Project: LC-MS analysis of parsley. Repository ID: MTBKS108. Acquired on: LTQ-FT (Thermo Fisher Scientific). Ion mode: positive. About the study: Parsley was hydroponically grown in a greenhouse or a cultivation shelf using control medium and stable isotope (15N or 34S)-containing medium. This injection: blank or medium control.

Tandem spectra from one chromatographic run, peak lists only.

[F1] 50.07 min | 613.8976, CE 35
peak_mz                 Relative intensity %
595.2720                100
532.5878                57
596.1013                42
596.9930                27
603.2762                27
551.3015                26
558.1944                25
600.3997                24
578.0711                16
407.3365                16
387.0601                16
564.0837                14
539.1436                11
279.2787                11
310.0177                10
590.2485                9
571.0510                8
270.0928                5

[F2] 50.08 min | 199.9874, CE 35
peak_mz                 Relative intensity %
158.8350                100
111.1226                4
180.9972                3
183.0406                3

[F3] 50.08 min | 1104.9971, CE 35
peak_mz                 Relative intensity %
1085.0530               100

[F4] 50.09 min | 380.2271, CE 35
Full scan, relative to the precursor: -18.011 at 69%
peak_mz                 Relative intensity %
362.1516                100
363.2477                70
352.2945                40
335.3301                26
250.1358                20
320.9485                18
138.0240                18
236.1925                18
338.9051                15
292.1280                15
263.9538                14
319.1218                13
344.1191                12
336.8419                12
123.0059                12
334.1999                11
345.0786                11
279.1971                11
291.1239                10
297.9146                9
241.0610                9
305.2260                9

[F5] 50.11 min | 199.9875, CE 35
peak_mz                 Relative intensity %
158.8538                100
181.9894                4
182.9836                3
80.9812                 3

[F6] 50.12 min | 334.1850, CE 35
peak_mz                 Relative intensity %
316.1649                100
271.1033                76
288.9548                70
316.9834                66
256.9983                23
169.1435                19
108.9718                18
299.2438                18
258.2939                16
227.2299                15
284.9888                15
292.9629                13
123.1555                13
302.9365                12
121.1289                11
290.1397                10
171.0079                10
194.9891                10
213.0950                10
100.9480                10
294.3469                9
113.0087                9

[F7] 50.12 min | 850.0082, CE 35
peak_mz                 Relative intensity %
801.4090                100
831.1528                91
831.8592                45
761.0433                32
716.2323                28
835.6807                19
793.1367                13

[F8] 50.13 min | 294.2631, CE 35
peak_mz                 Relative intensity %
249.0620                100
276.0548                19
277.1026                12
252.9659                5
231.0605                5
122.9974                3

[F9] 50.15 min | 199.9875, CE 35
peak_mz                 Relative intensity %
158.8601                100
182.1154                4

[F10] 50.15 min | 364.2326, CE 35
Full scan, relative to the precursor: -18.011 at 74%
peak_mz                 Relative intensity %
346.2361                100
123.0539                70
251.1375                68
169.1979                48
301.1888                46
261.0905                30
151.0626                24
114.9787                23
277.0512                23
233.0403                21
319.1037                21
347.2909                18
328.9678                17
125.1466                16
279.2008                13
287.1001                11
267.3311                11
142.1741                11
155.1130                11
238.2176                10
244.9140                10
317.6546                9

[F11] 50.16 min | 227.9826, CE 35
peak_mz                 Relative intensity %
186.9697                100
210.0504                15
209.0183                6
211.1072                5
193.1361                5
169.0643                4
191.2095                4

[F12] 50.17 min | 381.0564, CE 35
peak_mz                 Relative intensity %
363.2433                100
362.2941                40
293.2058                35
209.0678                30
319.2430                22
339.8754                17
372.3363                15
137.1387                13
274.9912                13
338.2316                12
344.1284                11
143.0289                11
317.1696                10
335.0961                10
353.1090                9
268.9837                9
203.0133                8
295.3540                8
262.9550                8
266.8781                8
305.2384                7
177.1511                7

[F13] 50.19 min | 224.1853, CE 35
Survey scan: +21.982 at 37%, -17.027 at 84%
peak_mz                 Relative intensity %
207.0541                100
182.7913                82
208.0621                17
205.9990                6
178.0328                3
209.9228                3
200.8100                3

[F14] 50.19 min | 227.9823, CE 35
peak_mz                 Relative intensity %
186.8482                100
209.1327                10
210.1884                9
193.2489                4
210.9955                3

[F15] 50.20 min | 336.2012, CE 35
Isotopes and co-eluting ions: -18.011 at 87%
peak_mz                 Relative intensity %
318.2961                100
319.0290                89
122.9834                60
290.9638                59
251.1579                56
169.0438                49
201.1635                30
304.8507                18
121.1449                18
160.9016                17
295.2308                17
286.7430                16
125.1422                14
273.0569                13
171.0998                12
292.0441                12
213.2040                12
155.1240                11
140.9845                9
250.1003                8
261.1953                8
192.2282                8

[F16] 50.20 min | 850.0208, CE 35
peak_mz                 Relative intensity %
821.6382                100
634.2480                39
751.2734                12

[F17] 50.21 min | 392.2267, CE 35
peak_mz                 Relative intensity %
148.9128                100
150.0403                48
167.0050                28
279.9082                22
374.3850                18
278.9198                14
328.9812                12
167.9810                11
260.2167                9
347.0052                8
375.1678                5
165.0629                4
261.0182                4

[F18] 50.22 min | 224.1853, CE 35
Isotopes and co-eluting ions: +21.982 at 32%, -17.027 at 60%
peak_mz                 Relative intensity %
206.9780                100
182.8244                75
208.0674                16
200.8215                3

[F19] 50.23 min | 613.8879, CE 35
peak_mz                 Relative intensity %
595.9360                100
583.4030                85
553.4662                71
489.3552                68
595.1903                59
359.4302                50
355.9429                47
456.0624                45
571.9799                40
467.4562                40
528.3173                38
268.8774                28
426.2913                21

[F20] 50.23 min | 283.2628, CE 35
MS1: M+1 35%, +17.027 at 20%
peak_mz                 Relative intensity %
265.2223                100
247.3028                34
149.0138                16
95.0290                 16
135.1044                16
123.0555                11
109.0276                11
242.0276                11
236.8693                10
177.2080                10
225.0803                9
120.9373                9
107.0679                9
241.2059                8
155.0830                7
267.2269                6
132.9801                6
213.1408                5
164.9981                5
151.1898                5
137.1462                5
205.0790                5

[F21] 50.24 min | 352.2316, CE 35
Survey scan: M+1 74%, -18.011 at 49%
peak_mz                 Relative intensity %
334.1750                100
288.8463                41
316.9139                13
122.9575                11
294.2039                7
292.0974                6
113.0602                6
255.2557                6
131.0137                6
265.9780                5
307.1646                4
264.0586                4
328.2280                4
276.2993                4
308.9872                4
204.0714                4
179.1306                3
126.8804                3

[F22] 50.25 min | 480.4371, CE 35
peak_mz                 Relative intensity %
438.8804                100
352.1513                82
462.1526                81
463.2404                61
211.1701                57
333.2594                51
435.2704                46
336.3183                36
331.2136                33
445.3658                28
434.0974                25
385.0438                24
353.3048                22
339.3866                22
413.3863                21
384.2642                21
451.2713                20
157.0679                17
410.9205                17
195.0824                16
419.3082                16
357.1930                14

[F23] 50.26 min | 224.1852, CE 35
peak_mz                 Relative intensity %
207.0985                100
182.8929                94
208.0216                18
206.1587                7
200.8660                4
177.8002                3

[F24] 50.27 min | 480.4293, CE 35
peak_mz                 Relative intensity %
463.3524                100
468.2066                61
435.1628                55
434.0045                50
416.9611                48
439.0925                47
385.3935                45
462.5573                39
452.3884                35
259.9089                29
293.2760                28
379.2846                27
147.9750                26
381.3995                24
421.0266                21
424.7243                20
362.3128                20
437.8763                18
457.0574                16
314.1781                16
223.1054                15
445.1978                14

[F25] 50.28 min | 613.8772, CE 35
peak_mz                 Relative intensity %
449.4927                100
595.4244                96
596.4857                78
556.0165                61
571.8914                54
425.1275                50
270.2003                49
493.2478                44
357.2763                30
339.0129                24
578.3679                21
345.1860                17
306.9957                14

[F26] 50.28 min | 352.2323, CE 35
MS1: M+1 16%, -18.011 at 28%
peak_mz                 Relative intensity %
334.0867                100
112.9460                20
335.0558                13
130.8615                11
123.0170                10
310.7918                10
317.2657                8
177.0997                7
337.0019                7
185.1130                7
139.0536                5
179.1127                4
161.1953                4
303.2112                4
276.9071                4
111.1373                4
336.0098                3

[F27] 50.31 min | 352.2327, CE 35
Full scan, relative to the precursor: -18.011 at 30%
peak_mz                 Relative intensity %
334.2061                100
288.3163                26
289.0427                14
122.9584                10
278.2066                10
306.2097                10
316.3107                9
293.2007                7
310.9210                7
270.9656                7
331.2597                6
159.1935                5
109.0200                5
113.0968                5
130.9981                4
251.2541                4
324.2326                4
322.8014                4
110.9154                4
328.8268                4
142.9227                4
332.0305                4

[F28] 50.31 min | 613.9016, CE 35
peak_mz                 Relative intensity %
551.5412                100
402.9781                78
596.2044                62
451.2757                58
578.5599                56
521.1555                54
595.0557                46
525.2418                38
529.4574                38
508.2100                38
599.7542                36
318.2278                35
372.9885                31
570.9674                29
577.9297                29
556.0956                23
593.9623                23
582.2899                22

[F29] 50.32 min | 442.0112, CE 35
peak_mz                 Relative intensity %
367.8108                100
423.4434                73
250.1497                51
424.3800                43
401.4630                34
419.0540                33
393.1786                27
398.7840                23
397.3040                22
216.1539                21
396.2748                19
270.9938                18
301.1736                17
299.1034                17
295.2286                15
381.2393                14
383.2802                12
145.1519                12
226.8866                11
336.1798                10
406.8136                10
177.0676                10

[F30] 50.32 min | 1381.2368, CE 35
peak_mz                 Relative intensity %
1344.6967               100
